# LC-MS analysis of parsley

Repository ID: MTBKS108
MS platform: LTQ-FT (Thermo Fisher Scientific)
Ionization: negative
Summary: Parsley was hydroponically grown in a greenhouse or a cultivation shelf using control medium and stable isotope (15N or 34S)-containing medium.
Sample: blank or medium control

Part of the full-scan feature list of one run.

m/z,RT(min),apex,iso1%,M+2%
913.8083,101.14,3.1e3,-,-
567.3908,101.14,2.6e3,-,-
679.5010,101.14,2.2e3,-,-
273.1341,101.14,2.0e3,-,-
1144.9289,101.14,1.9e3,-,-
407.1926,101.14,1.9e3,-,-
537.4539,101.14,1.8e3,-,-
1129.4224,101.18,3.2e3,-,-
443.3024,101.18,3.1e3,-,-
523.4738,101.18,3.0e3,-,-
467.3382,101.18,2.9e3,-,-
469.2296,101.18,2.7e3,-,-
756.5276,101.18,2.3e3,-,-
591.3013,101.18,2.2e3,-,-
356.4550,101.18,2.1e3,-,-
489.2706,101.18,2.0e3,-,-
564.7252,101.22,2.9e3,-,-
597.4013,101.22,2.8e3,-,-
520.0917,101.22,2.4e3,-,-
625.4326,101.22,2.3e3,-,-
517.5967,101.22,2.2e3,-,-
785.4520,101.22,1.9e3,-,-
579.5005,101.22,1.7e3,-,-
625.3087,101.22,1.6e3,-,-
481.7818,101.26,2.5e3,-,-
957.1328,101.26,2.4e3,-,-
505.2663,101.26,2.3e3,-,-
315.1455,101.26,2.1e3,-,-
777.6613,101.26,1.5e3,-,-
571.3498,101.30,2.8e3,-,-
1118.7583,101.30,2.8e3,-,-
591.5366,101.30,2.4e3,-,-
383.2808,101.30,2.2e3,-,-
380.9772,101.30,2.0e3,-,-
385.2966,101.30,1.4e3,-,-
430.2171,101.34,3.2e3,-,-
441.3227,101.34,2.8e3,-,-
356.4431,101.34,2.6e3,-,-
1112.7302,101.34,2.5e3,-,-
854.4890,101.34,2.3e3,-,-
679.5890,101.34,2.2e3,-,-
443.2292,101.34,2.0e3,-,-
515.2507,101.34,1.5e3,-,-
444.2452,101.39,3.2e3,-,-
381.0264,101.39,2.7e3,-,-
637.5414,101.39,2.5e3,-,-
817.5130,101.39,2.4e3,-,-
387.2026,101.39,2.2e3,-,-
527.0760,101.39,2.2e3,-,-
453.3956,101.39,2.1e3,-,-
655.4426,101.43,2.3e3,-,-
579.3029,101.43,2.2e3,-,-
451.0736,101.43,2.1e3,-,-
763.5904,101.43,2.1e3,-,-
750.9946,101.43,2.1e3,-,-
463.2189,101.43,2.0e3,-,-
787.4479,101.43,1.9e3,-,-
533.2604,101.43,1.9e3,-,-
651.4841,101.43,1.8e3,-,-
690.5646,101.47,2.7e3,-,-
763.6043,101.47,2.0e3,-,-
424.9883,101.51,2.6e3,-,-
611.4535,101.51,2.4e3,-,-
520.0916,101.51,2.3e3,-,-
405.2865,101.51,2.3e3,-,-
595.4953,101.51,2.1e3,-,-
451.2920,101.51,2.0e3,-,-
391.1980,101.51,1.9e3,-,-
481.4265,101.51,1.5e3,-,-
520.2172,101.55,3.1e3,-,-
539.4686,101.55,2.7e3,-,-
679.6250,101.55,2.6e3,-,-
627.4122,101.55,1.8e3,-,-
356.4387,101.59,3.0e3,-,-
637.4688,101.59,2.5e3,-,-
448.2629,101.59,2.1e3,-,-
459.3697,101.59,1.9e3,-,-
495.3695,101.64,2.7e3,-,-
447.2239,101.64,2.7e3,-,-
653.4646,101.64,2.6e3,-,-
976.9472,101.64,2.5e3,-,-
457.3175,101.64,2.3e3,-,-
535.2769,101.64,2.1e3,-,-
715.5011,101.64,2.0e3,-,-
725.4868,101.64,2.0e3,-,-
565.4481,101.64,1.8e3,-,-
609.5110,101.68,2.2e3,-,-
565.4115,101.72,2.5e3,-,-
749.4304,101.72,2.3e3,-,-
407.1928,101.72,2.2e3,-,-
559.8889,101.72,2.1e3,-,-
705.6414,101.72,2.0e3,-,-
356.4334,101.72,2.0e3,-,-
665.6093,101.76,2.9e3,-,-
697.4905,101.76,2.8e3,-,-
600.3427,101.76,2.7e3,-,-
1081.7656,101.76,2.3e3,-,-
681.4951,101.76,2.3e3,-,-
756.5297,101.76,2.2e3,-,-
745.5070,101.76,2.0e3,-,-
709.6000,101.76,2.0e3,-,-
427.3066,101.76,1.9e3,-,-
716.6126,101.76,1.7e3,-,-
450.5086,101.80,3.1e3,-,-
480.1737,101.80,2.9e3,-,-
695.4746,101.80,2.8e3,-,-
394.6292,101.80,2.6e3,-,-
655.4797,101.80,2.5e3,-,-
779.5171,101.80,2.3e3,-,-
481.2298,101.80,2.2e3,-,-
693.6045,101.80,2.1e3,-,-
687.5438,101.80,1.9e3,-,-
527.3960,101.84,2.9e3,-,-
453.2347,101.84,1.7e3,-,-
575.3084,101.84,1.3e3,-,-
717.5870,101.88,2.6e3,-,-
609.5584,101.88,2.4e3,-,-
563.3080,101.88,2.1e3,-,-
441.2816,101.88,2.1e3,-,-
453.3952,101.93,2.9e3,-,-
585.4376,101.93,2.8e3,-,-
448.2618,101.93,2.6e3,-,-
345.1561,101.93,2.6e3,-,-
356.4443,101.93,2.5e3,-,-
451.0741,101.93,2.1e3,-,-
487.2190,101.93,1.8e3,-,-
655.4433,101.98,2.8e3,-,-
483.3330,101.98,2.3e3,-,-
958.9551,101.98,2.3e3,-,-
373.1876,101.98,2.3e3,-,-
683.4704,101.98,2.0e3,-,-
455.2693,101.98,1.8e3,-,-
711.5065,101.98,1.6e3,-,-
411.3119,102.02,3.1e3,-,-
721.6354,102.02,2.9e3,-,-
1003.8702,102.02,2.8e3,-,-
681.5354,102.02,2.7e3,-,-
497.3488,102.02,2.6e3,-,-
523.3645,102.02,2.5e3,-,-
461.2947,102.02,2.5e3,-,-
677.5333,102.02,2.4e3,-,-
591.5361,102.02,2.4e3,-,-
551.3454,102.02,2.2e3,-,-
683.5109,102.02,2.1e3,-,-
401.1825,102.02,1.9e3,-,-
623.4889,102.02,1.9e3,-,-
669.4952,102.02,1.8e3,-,-
639.4488,102.06,2.8e3,-,-
669.4600,102.06,2.7e3,-,-
459.2241,102.06,2.7e3,-,-
876.9522,102.06,2.6e3,-,-
971.8317,102.06,2.6e3,-,-
383.2811,102.06,2.5e3,-,-
613.4328,102.06,2.4e3,-,-
753.5165,102.06,2.1e3,-,-
607.4584,102.06,2.0e3,-,-
956.8617,102.06,1.5e3,-,-
533.3891,102.10,2.7e3,-,-
424.9953,102.10,2.7e3,-,-
717.5988,102.10,2.5e3,-,-
711.4692,102.10,2.4e3,-,-
394.6382,102.10,2.3e3,-,-
763.5908,102.10,1.8e3,-,-
451.2922,102.10,1.8e3,-,-
413.2190,102.10,1.7e3,-,-
299.2233,102.15,2.6e3,-,-
380.9771,102.15,2.5e3,-,-
1071.7936,102.15,2.3e3,-,-
595.4949,102.15,2.3e3,-,-
355.2857,102.15,2.2e3,-,-
697.5264,102.15,2.0e3,-,-
707.6202,102.15,1.9e3,-,-
245.1032,102.15,1.7e3,-,-
441.3228,102.19,3.1e3,-,-
1129.4212,102.19,3.1e3,-,-
585.3652,102.19,2.5e3,-,-
329.1613,102.19,2.5e3,-,-
677.6089,102.19,2.5e3,-,-
585.4004,102.19,1.5e3,-,-
1353.0654,102.23,2.7e3,-,-
960.9699,102.23,2.5e3,-,-
563.3079,102.23,2.0e3,-,-
709.5613,102.23,1.9e3,-,-
667.4796,102.27,2.8e3,-,-
651.5215,102.27,2.6e3,-,-
356.4542,102.27,2.4e3,-,-
441.2836,102.27,2.3e3,-,-
334.8459,102.27,2.3e3,-,-
611.4172,102.27,2.2e3,-,-
511.4375,102.27,2.1e3,-,-
599.4531,102.27,2.1e3,-,-
1045.9361,102.27,1.8e3,-,-
757.5229,102.31,3.2e3,-,-
637.5784,102.31,3.0e3,-,-
517.5964,102.31,2.7e3,-,-
520.9716,102.31,2.2e3,-,-
451.3429,102.31,2.1e3,-,-
399.2757,102.31,1.8e3,-,-
751.6457,102.31,1.7e3,-,-
1008.9539,102.35,2.6e3,-,-
553.4843,102.35,2.2e3,-,-
567.3907,102.35,2.0e3,-,-
273.1346,102.39,2.6e3,-,-
445.2083,102.39,1.8e3,-,-
687.5976,102.39,1.5e3,-,-
431.2292,102.44,2.2e3,-,-
517.4728,102.44,2.2e3,-,-
315.7186,102.44,2.0e3,-,-
657.4582,102.44,1.6e3,-,-
1194.9263,102.48,2.8e3,-,-
480.4107,102.48,2.5e3,-,-
389.1821,102.48,1.9e3,-,-
558.5837,102.48,1.8e3,-,-
653.5371,102.48,1.7e3,-,-
1112.8020,102.52,2.9e3,-,-
763.6823,102.52,2.7e3,-,-
581.5435,102.52,2.6e3,-,-
954.6537,102.52,2.6e3,-,-
579.3031,102.52,2.4e3,-,-
464.2771,102.52,2.4e3,-,-
465.4316,102.52,2.3e3,-,-
976.9478,102.52,2.3e3,-,-
1144.9307,102.52,2.2e3,-,-
465.2348,102.52,1.7e3,-,-
539.4686,102.56,3.2e3,-,-
653.4640,102.56,2.9e3,-,-
679.5884,102.56,2.8e3,-,-
465.3593,102.56,2.7e3,-,-
562.9734,102.56,2.7e3,-,-
513.4167,102.56,2.4e3,-,-
569.4063,102.56,1.9e3,-,-
455.2683,102.56,1.9e3,-,-
688.5641,102.56,1.8e3,-,-
637.3449,102.56,1.7e3,-,-
517.3484,102.60,3.1e3,-,-
945.9441,102.60,2.8e3,-,-
497.4216,102.60,2.7e3,-,-
449.9444,102.60,2.7e3,-,-
459.3703,102.60,2.5e3,-,-
521.2607,102.60,2.4e3,-,-
477.2353,102.60,1.8e3,-,-
655.4440,102.64,3.2e3,-,-
564.7244,102.64,2.8e3,-,-
594.9638,102.64,2.8e3,-,-
593.5155,102.64,2.8e3,-,-
395.3169,102.64,2.4e3,-,-
647.3429,102.64,2.0e3,-,-
407.1934,102.64,1.6e3,-,-
245.1035,102.64,1.5e3,-,-
513.3805,102.68,2.6e3,-,-
926.9516,102.68,2.5e3,-,-
609.5107,102.68,2.5e3,-,-
405.2866,102.68,2.3e3,-,-
373.1872,102.68,1.7e3,-,-
502.2738,102.73,3.0e3,-,-
649.6148,102.73,2.5e3,-,-
721.6353,102.73,2.4e3,-,-
681.4950,102.73,2.2e3,-,-
709.5391,102.73,1.6e3,-,-
1118.7547,102.77,2.7e3,-,-
541.2514,102.77,2.6e3,-,-
485.2828,102.77,2.5e3,-,-
431.2295,102.77,2.1e3,-,-
595.4218,102.77,2.1e3,-,-
677.6070,102.77,1.8e3,-,-
954.6008,102.81,3.2e3,-,-
555.4271,102.81,2.1e3,-,-
699.5057,102.81,2.0e3,-,-
537.4169,102.85,3.1e3,-,-
621.5831,102.85,2.9e3,-,-
637.5423,102.85,2.8e3,-,-
551.4689,102.85,2.6e3,-,-
735.6510,102.85,2.2e3,-,-
509.4217,102.89,3.0e3,-,-
387.2029,102.89,2.5e3,-,-
677.5335,102.89,2.4e3,-,-
753.5798,102.89,2.3e3,-,-
345.1559,102.89,2.1e3,-,-
537.3480,102.89,2.0e3,-,-
744.4980,102.89,2.0e3,-,-
611.4898,102.89,1.9e3,-,-
763.5747,102.89,1.8e3,-,-
425.3640,102.89,1.8e3,-,-
273.1347,102.93,2.7e3,-,-
315.1455,102.93,2.4e3,-,-
679.4790,102.93,2.0e3,-,-
953.3040,102.93,1.9e3,-,-
719.6566,102.98,2.7e3,-,-
1077.8417,102.98,2.7e3,-,-
537.2927,102.98,2.6e3,-,-
683.5110,102.98,2.5e3,-,-
579.4280,102.98,2.4e3,-,-
563.5052,102.98,2.3e3,-,-
451.0724,102.98,2.3e3,-,-
537.4532,102.98,2.0e3,-,-
669.4606,102.98,1.9e3,-,-
699.5592,102.98,1.8e3,-,-
599.4169,103.02,2.9e3,-,-
639.4486,103.02,2.8e3,-,-
687.5538,103.02,2.8e3,-,-
505.2664,103.02,2.5e3,-,-
481.7816,103.02,2.5e3,-,-
597.4741,103.02,2.3e3,-,-
777.4687,103.06,2.9e3,-,-
516.2346,103.06,2.9e3,-,-
425.0051,103.06,2.8e3,-,-
1071.7897,103.06,2.7e3,-,-
1118.8809,103.06,2.7e3,-,-
748.5488,103.06,2.6e3,-,-
707.6195,103.06,2.4e3,-,-
521.0958,103.06,2.2e3,-,-
521.3340,103.06,2.1e3,-,-
876.9532,103.06,2.0e3,-,-
565.3219,103.06,1.5e3,-,-
523.3647,103.10,3.1e3,-,-
507.4791,103.10,2.8e3,-,-
695.5107,103.10,2.3e3,-,-
611.4535,103.14,3.0e3,-,-
972.8346,103.14,2.5e3,-,-
1118.7573,103.14,2.4e3,-,-
844.0922,103.14,2.1e3,-,-
563.3078,103.14,2.1e3,-,-
447.2244,103.14,2.1e3,-,-
707.5333,103.14,2.0e3,-,-
461.2951,103.18,2.5e3,-,-
669.4948,103.18,2.2e3,-,-
313.2389,103.18,2.1e3,-,-
693.5657,103.18,1.9e3,-,-
395.3171,103.18,1.9e3,-,-
775.5596,103.22,2.6e3,-,-
627.4847,103.22,2.4e3,-,-
489.2711,103.22,2.2e3,-,-
527.3960,103.22,2.1e3,-,-
468.3782,103.22,1.6e3,-,-
693.6038,103.27,2.5e3,-,-
523.4373,103.27,2.0e3,-,-
403.1980,103.27,2.0e3,-,-
127.3382,103.27,1.7e3,-,-
665.6094,103.31,2.9e3,-,-
380.9772,103.31,2.6e3,-,-
245.1035,103.31,2.4e3,-,-
958.9567,103.31,2.4e3,-,-
607.4582,103.31,2.3e3,-,-
516.7303,103.31,2.2e3,-,-
677.5715,103.31,2.2e3,-,-
551.3457,103.31,2.2e3,-,-
926.9518,103.31,2.1e3,-,-
383.2810,103.31,2.1e3,-,-
445.2082,103.31,2.1e3,-,-
609.5112,103.31,2.1e3,-,-
687.5976,103.31,1.8e3,-,-
482.4283,103.35,3.1e3,-,-
763.6823,103.35,2.2e3,-,-
756.5696,103.35,2.0e3,-,-
455.2686,103.35,1.8e3,-,-
581.5516,103.39,2.8e3,-,-
523.4739,103.39,2.6e3,-,-
520.9705,103.39,2.1e3,-,-
527.2713,103.39,2.0e3,-,-
481.2292,103.39,1.6e3,-,-
611.6092,103.43,2.9e3,-,-
299.1505,103.43,2.3e3,-,-
607.5317,103.43,2.2e3,-,-
438.3674,103.43,2.1e3,-,-
389.1822,103.43,2.0e3,-,-
599.3807,103.43,1.8e3,-,-
791.6775,103.43,1.8e3,-,-
635.5262,103.43,1.7e3,-,-
441.3229,103.43,1.7e3,-,-
439.3435,103.47,2.2e3,-,-
481.4266,103.47,1.9e3,-,-
719.6568,103.47,1.8e3,-,-
581.4792,103.47,1.8e3,-,-
709.5995,103.47,1.6e3,-,-
779.5169,103.52,2.8e3,-,-
920.8429,103.52,2.5e3,-,-
537.2925,103.52,2.2e3,-,-
579.5002,103.56,2.8e3,-,-
677.5327,103.56,2.6e3,-,-
565.4120,103.56,2.4e3,-,-
427.3436,103.56,2.4e3,-,-
273.0983,103.56,2.3e3,-,-
625.5052,103.56,2.3e3,-,-
1059.8323,103.56,2.2e3,-,-
373.1875,103.56,2.1e3,-,-
315.1455,103.60,2.7e3,-,-
381.0441,103.60,2.5e3,-,-
333.1560,103.60,2.5e3,-,-
341.1429,103.60,2.3e3,-,-
1045.9364,103.60,2.2e3,-,-
537.4171,103.60,2.2e3,-,-
425.0103,103.60,2.1e3,-,-
751.6470,103.60,2.1e3,-,-
449.3827,103.60,1.9e3,-,-
394.6554,103.60,1.5e3,-,-
707.6193,103.60,1.4e3,-,-
469.2848,103.64,3.1e3,-,-
508.1987,103.64,3.0e3,-,-
539.4689,103.64,2.5e3,-,-
705.4511,103.64,2.3e3,-,-
